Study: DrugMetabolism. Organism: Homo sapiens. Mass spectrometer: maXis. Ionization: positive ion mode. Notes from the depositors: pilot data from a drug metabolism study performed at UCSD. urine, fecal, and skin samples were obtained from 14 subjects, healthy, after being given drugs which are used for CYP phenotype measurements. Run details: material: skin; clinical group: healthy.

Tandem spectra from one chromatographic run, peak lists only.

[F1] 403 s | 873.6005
Very strong [over 50%]: m/z 873.598
Medium [5 to 20%]: m/z 477.294, 853.618, 871.126, 871.629
Weak [up to 5%]: m/z 135.100, 173.116, 215.091, 302.710, 311.187, 369.215, 387.222, 662.381, 717.458, 721.290, 757.539, 829.590, 871.542

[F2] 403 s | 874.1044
Very strong [over 50%]: m/z 874.102
Strong [20 to 50%]: m/z 872.600
Medium [5 to 20%]: m/z 115.071, 621.422, 871.123, 871.616, 872.132
Weak [up to 5%]: m/z 81.025, 81.065, 157.106, 159.132, 186.122, 236.883, 389.259, 504.244, 563.385, 844.058, 870.662

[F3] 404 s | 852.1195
Very strong [over 50%]: m/z 117.089, 175.130, 204.152, 233.172
Strong [20 to 50%]: m/z 137.103, 262.193, 291.214, 291.722, 320.238, 483.364
Medium [5 to 20%]: m/z 99.078, 101.092, 115.070, 159.136, 253.193, 262.708, 371.107, 465.337

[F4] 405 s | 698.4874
Very strong [over 50%]: m/z 698.487
Medium [5 to 20%]: m/z 148.105, 173.148, 175.124, 214.158, 300.293, 317.224, 337.101, 534.460, 606.674, 695.603
Weak [up to 5%]: m/z 115.108, 175.090, 251.128, 293.325, 295.068, 338.125, 381.350

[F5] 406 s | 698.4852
Very strong [over 50%]: m/z 698.481
Medium [5 to 20%]: m/z 173.155, 233.175, 337.105, 696.010, 696.510
Weak [up to 5%]: m/z 214.161, 231.202, 243.174, 317.183, 365.135, 653.936, 659.018, 683.433, 690.849, 694.613, 695.259, 695.443

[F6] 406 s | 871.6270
Very strong [over 50%]: m/z 99.076, 159.138, 186.116, 206.132, 215.147, 233.171, 235.165, 244.160, 418.294, 505.332, 563.375, 707.487, 737.500, 781.607, 795.552, 851.098, 869.206, 871.625

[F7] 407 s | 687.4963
Very strong [over 50%]: m/z 115.107, 173.152, 214.155, 685.434
Strong [20 to 50%]: m/z 81.025, 117.088, 185.133, 231.192, 233.175, 243.174, 272.198, 330.242
Medium [5 to 20%]: m/z 101.090, 215.142, 255.155, 298.741, 461.263, 685.501

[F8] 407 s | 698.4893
Very strong [over 50%]: m/z 698.487
Medium [5 to 20%]: m/z 696.005
Weak [up to 5%]: m/z 115.110, 173.155, 175.113, 185.131, 214.141, 233.174, 243.177, 272.184, 309.293, 310.270, 311.291, 330.742, 395.385, 601.524, 648.436, 696.508

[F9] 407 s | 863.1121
Very strong [over 50%]: m/z 101.091, 117.087, 186.123, 215.144, 233.175, 244.165, 273.188, 389.250, 621.415, 679.461
Strong [20 to 50%]: m/z 157.104, 175.130, 302.210, 331.231, 447.290, 505.336, 737.510, 795.546

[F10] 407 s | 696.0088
Very strong [over 50%]: m/z 137.103, 243.167, 337.127, 359.252, 381.150, 546.409, 672.021, 693.621, 694.487, 696.009
Strong [20 to 50%]: m/z 173.141, 237.107, 273.100, 295.075, 384.175, 389.739, 569.375, 592.367

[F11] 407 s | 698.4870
Very strong [over 50%]: m/z 698.487
Weak [up to 5%]: m/z 115.108, 117.085, 137.097, 173.155, 214.159, 243.174, 272.198, 327.266, 359.294, 386.241, 632.409, 663.339, 689.003, 695.620, 696.002, 696.513, 696.622

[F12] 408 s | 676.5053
Very strong [over 50%]: m/z 117.087, 365.135
Strong [20 to 50%]: m/z 115.106, 173.151, 175.132, 233.176, 337.106
Medium [5 to 20%]: m/z 101.099, 115.073, 118.092, 137.105, 174.140, 231.191, 291.214, 349.272, 350.256, 366.138, 673.379

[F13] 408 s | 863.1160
Very strong [over 50%]: m/z 175.130, 186.126, 244.169, 273.187
Strong [20 to 50%]: m/z 81.027, 99.075, 117.088, 177.118, 215.146, 302.713, 389.250, 447.293, 505.337, 563.372, 621.418, 737.493, 795.545, 853.614

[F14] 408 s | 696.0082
Very strong [over 50%]: m/z 185.134, 214.156, 693.610, 696.006
Strong [20 to 50%]: m/z 115.105, 163.081, 165.097, 173.148, 175.130, 193.163, 218.037, 301.217, 368.275, 388.789, 429.305, 687.987, 688.496
Medium [5 to 20%]: m/z 681.424

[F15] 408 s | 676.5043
Very strong [over 50%]: m/z 115.108, 117.087, 173.152, 175.132, 365.139
Strong [20 to 50%]: m/z 233.174
Medium [5 to 20%]: m/z 99.079, 101.094, 115.072, 116.113, 159.134, 174.155, 176.141, 203.165, 231.155, 291.219, 337.106, 407.287

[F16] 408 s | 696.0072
Very strong [over 50%]: m/z 173.152, 693.617, 696.007
Strong [20 to 50%]: m/z 115.109, 214.153, 231.191, 232.209, 241.209, 243.179, 269.260, 277.202, 324.988, 475.302, 532.612, 673.372, 675.455
Medium [5 to 20%]: m/z 271.153, 307.275

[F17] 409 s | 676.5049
Very strong [over 50%]: m/z 115.110, 117.088, 173.151, 175.133
Strong [20 to 50%]: m/z 233.172, 365.138
Medium [5 to 20%]: m/z 87.040, 101.089, 115.072, 116.111, 118.092, 159.133, 174.159, 175.110, 231.197, 291.216, 337.100, 349.260

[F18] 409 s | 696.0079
Very strong [over 50%]: m/z 115.109, 173.155, 693.613, 696.003
Strong [20 to 50%]: m/z 99.078, 174.155, 207.022, 214.156, 231.204, 255.158, 301.727, 330.740, 369.271, 629.958, 645.780, 677.531, 687.502, 691.977

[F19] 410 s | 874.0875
Very strong [over 50%]: m/z 117.088, 294.131, 369.321, 505.335, 871.628, 872.159
Strong [20 to 50%]: m/z 175.136, 179.106, 223.149, 244.164, 255.262, 415.194, 490.579, 505.112, 563.382, 795.077, 795.544, 852.695

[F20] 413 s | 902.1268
Very strong [over 50%]: m/z 99.072, 179.102, 206.142, 279.200, 283.164, 302.087, 343.015, 549.248, 891.712, 902.119
Strong [20 to 50%]: m/z 223.131, 227.183, 245.169, 282.184, 334.933, 360.241, 429.094, 461.069

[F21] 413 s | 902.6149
Very strong [over 50%]: m/z 902.628
Strong [20 to 50%]: m/z 900.642
Medium [5 to 20%]: m/z 97.098, 101.102, 112.013, 331.227, 379.277, 415.191, 452.330, 476.329, 479.857, 503.312, 635.078, 737.508, 841.951, 899.657, 900.960, 901.115

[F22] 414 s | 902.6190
Very strong [over 50%]: m/z 902.622
Medium [5 to 20%]: m/z 159.125, 235.162, 273.696, 302.213, 776.523, 796.548, 900.169, 900.646
Weak [up to 5%]: m/z 118.092, 123.069, 197.074, 205.090, 769.170, 821.030, 843.205, 854.606, 899.625

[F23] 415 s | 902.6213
Very strong [over 50%]: m/z 902.622
Medium [5 to 20%]: m/z 899.617, 900.132, 900.650
Weak [up to 5%]: m/z 99.064, 153.958, 176.951, 203.121, 233.176, 325.160, 476.837, 505.340, 621.433, 633.472, 737.525, 832.934, 884.076, 892.158

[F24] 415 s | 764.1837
Very strong [over 50%]: m/z 764.184
Strong [20 to 50%]: m/z 364.247
Medium [5 to 20%]: m/z 99.079, 117.087, 175.129, 233.178, 319.179, 360.248, 363.937, 417.298, 491.483, 493.835, 514.864, 523.359, 526.242, 670.479, 737.492, 762.553

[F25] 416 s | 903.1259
Very strong [over 50%]: m/z 903.121
Strong [20 to 50%]: m/z 901.616
Medium [5 to 20%]: m/z 389.284, 900.144, 900.642
Weak [up to 5%]: m/z 175.130, 216.155, 273.186, 302.200, 356.985, 396.713, 446.175, 592.423, 621.429, 898.642, 899.628, 901.129, 901.410

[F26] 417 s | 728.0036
Very strong [over 50%]: m/z 728.003
Strong [20 to 50%]: m/z 725.552
Medium [5 to 20%]: m/z 123.110, 144.140, 216.119, 227.097, 272.197, 279.082, 423.356, 496.258, 664.457, 665.456, 685.437, 686.433, 724.554, 725.029, 725.601, 726.012

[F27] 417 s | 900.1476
Very strong [over 50%]: m/z 175.129, 215.146, 386.795, 448.312, 563.386, 679.455, 853.595, 900.136
Strong [20 to 50%]: m/z 101.077, 186.128, 233.162, 251.188, 262.203, 365.150, 505.325, 621.429, 795.535, 897.449

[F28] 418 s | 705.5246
Very strong [over 50%]: m/z 365.137
Strong [20 to 50%]: m/z 117.090, 173.152, 233.175
Medium [5 to 20%]: m/z 115.073, 115.108, 118.089, 153.092, 174.150, 175.118, 175.143, 231.164, 366.156, 428.271, 562.428, 702.499, 702.532, 703.408

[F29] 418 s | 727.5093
Very strong [over 50%]: m/z 727.504
Medium [5 to 20%]: m/z 185.134, 496.274, 664.458, 685.430, 725.025, 725.558
Weak [up to 5%]: m/z 115.073, 117.080, 272.697, 301.228, 348.028, 551.329, 553.323, 665.056, 685.385, 686.446, 687.434

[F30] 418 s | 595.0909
Very strong [over 50%]: m/z 108.082, 117.091, 157.121, 166.129, 507.426
Strong [20 to 50%]: m/z 87.038, 175.134, 176.791, 215.819, 235.166, 294.177, 310.335, 327.136, 331.192, 390.243, 393.982, 398.273, 581.444
